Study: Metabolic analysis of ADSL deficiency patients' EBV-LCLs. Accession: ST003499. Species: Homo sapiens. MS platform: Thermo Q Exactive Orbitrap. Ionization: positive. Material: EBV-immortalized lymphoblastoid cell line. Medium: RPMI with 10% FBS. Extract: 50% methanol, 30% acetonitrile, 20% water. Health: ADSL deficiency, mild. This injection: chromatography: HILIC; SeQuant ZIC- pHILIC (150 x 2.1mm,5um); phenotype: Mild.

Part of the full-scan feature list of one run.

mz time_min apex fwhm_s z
496.340 2.57 1.3e6 5 -
293.243 2.57 1.3e6 4 -
343.295 2.57 1.0e6 5 -
123.055 2.60 1.9e8 5 1
101.071 2.60 3.2e7 6 1
118.086 2.60 2.6e7 8 1
125.071 2.60 1.3e7 5 -
165.113 2.60 8.4e6 8 1
167.093 2.60 5.6e6 5 -
139.050 2.60 2.8e6 6 -
204.123 2.60 2.3e6 5 -
170.117 2.60 2.2e6 5 1
161.092 2.60 2.2e6 5 -
161.071 2.60 2.0e6 5 -
152.071 2.60 2.0e6 10 1
213.113 2.60 1.9e6 6 1
121.040 2.60 1.8e6 5 -
164.082 2.60 1.7e6 5 -
122.096 2.60 1.7e6 6 -
170.092 2.60 1.6e6 6 -
298.097 2.60 1.5e6 5 -
144.065 2.60 1.1e6 5 -
188.092 2.62 1.4e7 6 1
271.074 2.62 1.4e7 6 1
168.065 2.62 3.0e6 6 1
150.055 2.62 1.3e6 6 -
246.170 2.66 1.1e7 9 1
170.081 2.70 2.2e7 8 1
171.113 2.72 7.9e6 13 -
166.097 2.72 6.2e6 6 -
143.081 2.72 5.6e6 43 -
114.091 2.72 1.2e6 58 -
220.118 2.80 1.5e7 25 1
146.980 2.80 2.7e6 106 -
242.100 2.80 2.3e6 23 1
171.113 2.87 7.9e6 9 -
232.154 2.93 7.2e7 10 1
166.097 2.97 6.2e6 81 -
128.953 2.97 1.9e6 66 -
83.060 3.06 7.0e6 34 -
104.071 3.06 5.0e6 52 -
88.076 3.06 1.3e6 16 -
180.102 3.10 2.8e6 11 1
150.112 3.10 2.5e6 16 1
268.104 3.16 2.0e7 11 1
136.062 3.33 1.5e6 23 1
88.076 3.41 1.5e6 15 -
218.138 3.48 3.6e7 14 1
114.066 3.50 6.2e7 11 1
171.113 3.50 8.3e6 42 -
136.048 3.50 3.5e6 13 1
227.125 3.50 2.6e6 9 1
241.154 3.50 1.1e6 205 -
101.071 3.52 8.1e6 10 -
83.060 3.58 6.2e6 9 -
143.081 3.58 4.5e6 10 -
166.086 3.65 1.7e7 8 -
114.091 3.69 1.1e6 9 -
120.081 3.71 5.6e6 16 1
167.090 3.71 1.9e6 16 1
239.106 3.77 1.0e6 29 -
114.091 3.82 1.0e6 8 1
171.113 3.88 8.9e6 20 -
130.050 3.90 6.1e6 32 1
171.076 3.90 1.2e6 32 -
219.097 3.92 2.6e6 33 -
137.046 3.94 3.3e6 14 1
159.028 3.94 1.9e6 14 1
276.101 4.01 1.3e6 18 1
144.102 4.09 1.2e6 9 -
171.113 4.11 8.6e6 15 -
112.051 4.11 5.4e6 11 1
228.098 4.11 1.3e6 15 1
114.091 4.11 1.1e6 65 -
83.060 4.13 7.5e6 46 -
104.071 4.13 6.3e6 67 -
88.076 4.13 1.3e6 28 -
250.080 4.15 1.0e6 14 -
234.077 4.20 5.4e6 161 1
119.090 4.22 1.2e6 8 -
132.102 4.26 5.5e7 18 1
171.113 4.26 8.9e6 15 -
166.097 4.26 5.7e6 20 -
189.087 4.26 1.3e6 29 -
173.128 4.28 1.5e6 16 1
162.076 4.37 3.5e6 20 1
206.127 4.39 1.3e6 18 1
204.115 4.41 1.2e6 18 1
204.123 4.45 1.9e8 19 1
83.060 4.45 6.2e6 13 -
124.087 4.51 9.7e6 68 -
118.082 4.51 3.2e6 9 -
118.073 4.53 1.7e6 6 -
118.091 4.60 3.2e6 15 -
140.068 4.60 2.2e6 18 -
119.089 4.62 2.4e7 13 1
118.086 4.64 4.4e8 19 1
83.060 4.66 7.2e6 29 -
119.083 4.66 1.6e6 16 1
101.071 4.68 1.1e7 47 -
166.097 4.68 6.1e6 38 -
86.096 4.68 4.8e6 13 1
118.083 4.68 3.7e6 5 -
150.058 4.68 2.9e6 5 -
146.980 4.68 2.7e6 15 -
118.121 4.68 1.2e6 13 -
291.070 4.74 1.1e6 17 1
137.046 4.74 1.1e6 15 -
123.055 4.76 1.2e6 33 -
150.058 4.85 1.1e7 10 1
143.082 4.85 5.1e6 76 -
88.076 4.85 1.1e6 8 -
171.113 4.87 9.1e6 19 -
133.032 4.87 2.4e6 18 1
150.058 4.93 9.6e6 10 -
114.091 5.15 1.1e6 18 -
166.098 5.23 6.5e6 23 -
205.097 5.23 1.8e6 18 -
141.113 5.23 1.1e6 171 -
144.982 5.25 6.6e6 59 -
83.060 5.25 6.6e6 15 -
125.071 5.25 3.2e6 120 1
146.980 5.25 3.1e6 29 -
101.071 5.34 1.2e7 27 -
171.113 5.34 1.1e7 52 -
124.087 5.34 1.0e7 52 -
104.071 5.34 6.4e6 47 -
143.082 5.34 5.9e6 53 -
165.113 5.34 4.1e6 221 -
88.076 5.34 1.3e6 42 -
114.091 5.34 1.2e6 11 -
133.134 5.34 1.2e6 16 1
236.149 5.44 1.4e6 22 -
128.954 5.55 2.0e6 96 -
101.071 5.59 1.2e7 16 -
83.060 5.59 7.0e6 17 -
104.071 5.59 6.4e6 43 -
114.091 5.61 1.1e6 13 -
83.060 5.72 6.0e6 8 -
189.123 5.72 1.5e6 39 1
126.136 5.82 2.2e7 6 -
166.097 5.89 5.0e6 9 -
193.118 5.91 1.9e6 18 1
80.131 5.97 8.9e6 8 -
83.060 5.97 6.4e6 14 -
125.130 5.97 2.0e6 9 -
171.113 5.99 1.0e7 13 -
124.087 5.99 8.4e6 18 -
194.085 6.01 4.7e6 77 1
88.076 6.01 1.1e6 15 -
126.136 6.07 1.2e8 19 1
80.131 6.07 1.3e7 10 1
167.163 6.07 3.1e6 20 1
198.124 6.07 1.1e6 23 1
116.071 6.10 1.0e7 5 1
364.268 6.10 1.3e6 20 1
80.131 6.18 9.3e6 14 -
83.060 6.18 6.1e6 14 -
116.071 6.24 1.3e8 6 -
143.081 6.24 4.2e6 35 -
70.065 6.26 1.5e6 6 -
124.087 6.28 8.3e6 16 -
127.140 6.28 2.0e6 5 -
101.071 6.30 9.7e6 20 -
166.097 6.32 5.3e6 44 -
70.065 6.35 3.5e6 5 -
80.131 6.35 2.1e6 9 -
130.159 6.41 1.2e6 19 -
83.060 6.43 8.0e6 13 -
116.063 6.43 1.6e6 24 -
116.057 6.45 2.6e6 16 -
116.065 6.45 2.2e6 16 -
116.036 6.45 1.3e6 13 -
138.053 6.45 1.2e6 26 -
160.034 6.45 1.2e6 25 -
116.071 6.49 6.6e8 11 1
70.065 6.51 7.4e6 9 1
117.068 6.51 2.0e6 5 -
83.060 6.53 7.7e6 6 -
157.097 6.53 6.3e6 14 1
116.104 6.53 1.2e6 10 -
116.074 6.55 2.7e6 26 -
116.076 6.55 1.7e6 23 -
116.060 6.55 1.3e6 11 -
116.066 6.58 4.9e6 19 -
117.068 6.58 2.0e6 10 -
116.036 6.58 1.6e6 16 -
231.134 6.58 1.4e6 20 1
116.062 6.58 1.3e6 14 -
116.080 6.58 1.1e6 14 -
116.087 6.58 1.0e6 11 -
171.113 6.60 6.9e6 10 -
116.067 6.60 5.8e6 21 -
157.097 6.60 5.4e6 11 -
116.075 6.60 4.9e6 25 1
116.083 6.60 3.4e6 16 -
194.048 6.60 1.3e6 20 -
70.065 6.62 6.9e6 13 -
117.068 6.62 2.2e6 26 -
83.060 6.64 8.6e6 18 1
